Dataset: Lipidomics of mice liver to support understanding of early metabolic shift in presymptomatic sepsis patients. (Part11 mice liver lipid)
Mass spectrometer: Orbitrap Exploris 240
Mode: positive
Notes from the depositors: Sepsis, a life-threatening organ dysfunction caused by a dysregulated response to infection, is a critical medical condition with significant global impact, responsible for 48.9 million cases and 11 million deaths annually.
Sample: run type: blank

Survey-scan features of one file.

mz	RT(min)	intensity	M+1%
1020.156	13.41	2.6e5	-
1067.791	13.41	2.4e5	-
843.797	13.41	2.2e5	-
1043.573	13.42	3.8e5	-
1020.357	13.42	2.6e5	-
1300.212	13.42	2.6e5	-
1020.759	13.42	2.6e5	-
1031.765	13.42	2.5e5	-
811.043	13.42	2.3e5	-
1043.774	13.43	3.7e5	-
1043.975	13.43	3.4e5	-
1285.700	13.43	3.0e5	-
742.414	13.43	3.0e5	-
1032.166	13.43	2.9e5	-
1285.449	13.43	2.9e5	-
1032.367	13.43	2.7e5	-
872.817	13.43	2.5e5	-
1299.959	13.43	2.2e5	83
1055.384	13.44	3.9e5	-
1031.965	13.44	3.0e5	-
1055.183	13.44	3.0e5	-
750.705	13.44	2.7e5	-
785.589	13.44	2.4e5	-
862.974	13.44	2.3e5	-
1055.784	13.44	2.2e5	-
1066.993	13.45	3.4e5	-
901.672	13.45	2.5e5	88
1066.790	13.45	2.5e5	-
1078.600	13.45	2.4e5	-
1067.193	13.46	2.7e5	-
1090.007	13.46	2.5e5	-
1090.409	13.46	2.3e5	-
278.893	13.46	2.2e5	-
901.839	13.46	2.2e5	-
1101.817	13.47	3.9e5	-
758.998	13.47	3.1e5	-
1090.208	13.47	3.1e5	-
1078.800	13.47	2.6e5	-
1101.615	13.48	2.3e5	-
792.165	13.49	2.9e5	-
1113.426	13.49	2.3e5	-
808.603	13.51	2.7e5	-
1125.035	13.51	2.5e5	-
1159.658	13.51	2.4e5	-
1136.441	13.52	2.9e5	-
964.780	13.52	2.3e5	58
825.614	13.52	2.1e5	-
1160.061	13.53	2.4e5	-
548.504	13.54	1.0e6	42
569.433	13.54	6.2e5	36
338.342	13.54	3.2e5	-
708.512	13.56	1.6e6	-
576.535	13.56	3.8e5	-
966.317	13.57	2.4e5	87
1147.327	13.62	1.7e6	98
1146.326	13.62	1.4e6	-
758.222	13.65	8.0e5	-
759.223	13.66	6.9e5	78
220.935	13.75	2.3e5	-
746.326	13.78	8.4e5	34
730.352	13.78	2.8e5	37
709.515	13.82	8.7e5	-
684.203	13.83	2.8e5	-
950.802	13.87	2.3e5	71
698.255	13.90	5.3e5	61
1220.345	13.93	1.0e6	114
681.484	13.97	5.4e5	-
685.436	14.01	9.7e5	-
686.440	14.04	5.0e5	-
593.598	14.04	3.0e5	39
666.687	14.04	2.9e5	42
665.460	14.04	2.5e5	-
737.546	14.12	4.3e6	27
680.480	14.12	1.1e6	-
288.922	14.14	6.7e5	-
663.454	14.16	2.0e6	44
736.543	14.17	8.0e6	-
832.240	14.17	7.7e5	85
701.409	14.17	4.6e5	52
1294.364	14.21	6.8e5	125
619.527	14.27	3.7e5	40
647.459	14.28	4.9e5	45
537.572	14.34	3.5e5	42
610.661	14.34	3.2e5	42
774.358	14.35	8.5e5	36
758.383	14.35	2.9e5	33
1369.384	14.45	6.1e5	106
1368.383	14.45	4.0e5	-
906.259	14.56	7.8e5	84
1442.401	14.67	2.7e5	-
1443.402	14.68	3.9e5	115
647.559	14.78	3.1e5	46
802.389	14.85	6.2e5	41
565.603	14.85	5.5e5	40
638.692	14.85	5.4e5	52
980.278	14.89	8.0e5	89
684.614	14.89	2.5e5	50
733.545	14.92	2.2e5	-
737.546	14.93	3.3e6	41
758.670	14.93	2.3e6	54
744.654	14.93	2.0e6	45
202.078	14.93	9.7e5	15
753.546	14.93	5.3e5	47
772.684	14.95	1.4e7	51
699.595	14.95	1.4e7	47
721.577	14.95	1.1e7	47
732.616	14.95	9.1e5	52
788.677	14.95	6.2e5	43
800.716	14.95	5.7e5	43
757.648	14.95	4.7e5	-
786.700	14.95	4.0e5	61
203.086	14.96	2.2e5	-
1111.362	15.16	2.1e5	84
1054.297	15.18	7.3e5	102
712.645	15.33	2.2e5	58
1128.315	15.43	5.7e5	103
1202.335	15.65	4.6e5	119
740.676	15.70	2.2e5	59
1277.354	15.86	5.0e5	103
1276.354	15.86	3.6e5	-
705.582	15.91	8.3e6	48
700.628	15.91	7.1e6	50
756.690	15.91	6.3e6	49
742.675	15.91	2.4e6	48
721.553	15.91	2.1e6	49
728.659	15.91	2.1e6	58
741.652	15.91	3.5e5	-
683.600	15.92	1.2e6	44
726.643	15.92	2.5e5	-
1350.373	16.04	3.1e5	128
768.708	16.05	3.7e5	51
898.785	16.19	2.5e5	62
787.678	16.21	2.2e5	62
782.723	16.22	3.0e5	60
1425.391	16.22	2.7e5	119
468.390	16.33	2.2e5	-
396.332	16.34	2.2e5	-
856.818	16.35	4.7e5	-
753.561	16.35	2.7e5	-
829.798	16.36	2.1e7	55
834.753	16.36	1.1e7	58
885.861	16.36	1.1e7	63
850.728	16.36	5.5e6	54
871.845	16.36	4.4e6	53
857.829	16.36	3.1e6	58
828.792	16.36	1.4e6	-
833.747	16.36	8.3e5	-
884.854	16.36	7.6e5	-
870.828	16.36	6.3e5	-
855.813	16.36	4.4e5	-
902.741	16.36	2.8e5	60
740.553	16.36	2.7e5	-
899.876	16.36	2.6e5	66
913.892	16.36	2.3e5	-
781.581	16.36	2.1e5	62
202.078	16.37	1.5e6	16
849.721	16.37	4.5e5	-
853.804	16.37	3.4e5	32
203.086	16.37	2.8e5	-
796.739	16.38	8.5e5	60
852.800	16.38	3.9e5	-
838.786	16.38	2.3e5	-
801.693	16.39	4.3e5	46
822.754	16.39	2.6e5	74
817.668	16.39	2.3e5	62
874.786	16.44	5.9e5	62
900.801	16.44	3.8e5	73
879.741	16.44	3.8e5	66
905.756	16.44	2.8e5	56
930.848	16.44	2.6e5	66
895.715	16.44	2.2e5	69
848.770	16.45	3.3e5	65
815.710	16.53	3.3e5	58
810.754	16.54	4.5e5	62
866.818	16.54	2.5e5	66
845.699	16.68	3.1e5	62
824.770	16.69	9.7e5	58
829.725	16.69	6.5e5	59
876.801	16.69	5.7e5	59
880.833	16.69	5.6e5	63
850.785	16.69	4.2e5	57
881.757	16.69	3.6e5	62
907.772	16.69	3.2e5	64
932.864	16.69	3.2e5	61
855.741	16.69	2.5e5	67
866.817	16.69	2.4e5	58
906.847	16.69	2.3e5	65
897.730	16.69	2.3e5	59
852.800	16.69	2.3e5	59
902.817	16.70	4.9e5	65
958.879	16.70	2.5e5	68
838.785	16.83	3.7e5	61
894.849	16.83	3.6e5	59
700.595	16.84	2.4e5	37
1354.251	16.85	7.8e5	98
369.352	16.87	5.2e6	27
1333.322	16.87	4.4e6	94
1338.277	16.87	4.2e6	92
675.678	16.87	2.2e6	50
680.634	16.87	1.2e6	50
1332.317	16.87	6.2e5	-
773.688	16.87	5.9e5	33
696.607	16.87	4.9e5	47
1026.995	16.87	4.4e5	59
1316.296	16.87	2.9e5	74
703.709	16.87	2.3e5	49
1337.263	16.88	4.8e5	-
852.801	16.96	5.6e5	65
908.864	16.96	3.8e5	63
857.757	16.96	3.8e5	60
878.816	16.96	2.7e5	57
880.832	17.22	4.7e5	56
885.788	17.22	2.7e5	75
936.895	17.22	2.5e5	69
908.863	17.45	3.4e5	55
512.416	18.87	2.2e5	-
723.535	19.11	2.2e5	-
338.342	19.55	2.2e5	-
228.105	20.10	8.9e5	-
245.100	20.24	2.3e5	-
243.942	20.61	2.7e5	-
294.939	20.65	2.3e5	-
371.240	20.82	7.0e5	-
721.579	20.83	3.9e5	-
216.923	20.98	5.2e5	-
420.885	20.98	2.9e5	-
388.394	20.99	2.7e6	31
360.363	20.99	1.4e6	29
488.873	20.99	2.4e5	-
624.848	20.99	2.2e5	-
304.300	21.00	3.5e5	23
217.105	21.00	2.6e5	-
556.860	21.00	2.2e5	-
692.835	21.01	2.3e5	-
476.907	21.01	2.3e5	-
226.951	21.02	2.0e6	4
430.914	21.02	1.0e6	7
498.901	21.02	7.1e5	7
272.944	21.02	5.8e5	14
242.925	21.02	3.6e5	-
408.919	21.02	3.6e5	21
295.957	21.02	2.9e5	-
838.840	21.02	2.7e5	-
544.894	21.02	2.4e5	-
362.926	21.03	7.2e5	6
566.889	21.03	6.9e5	9
634.876	21.03	5.6e5	10
702.864	21.03	4.5e5	-
770.851	21.03	3.5e5	16
612.882	21.03	2.3e5	23
446.888	21.03	2.2e5	-
680.869	21.03	2.2e5	-
424.897	21.04	3.5e5	-
492.884	21.04	2.8e5	-
560.871	21.04	2.7e5	-
628.859	21.04	2.4e5	-
696.846	21.04	2.2e5	-
288.922	21.05	8.0e5	4
300.895	21.06	2.2e5	-
388.394	21.94	2.9e5	34
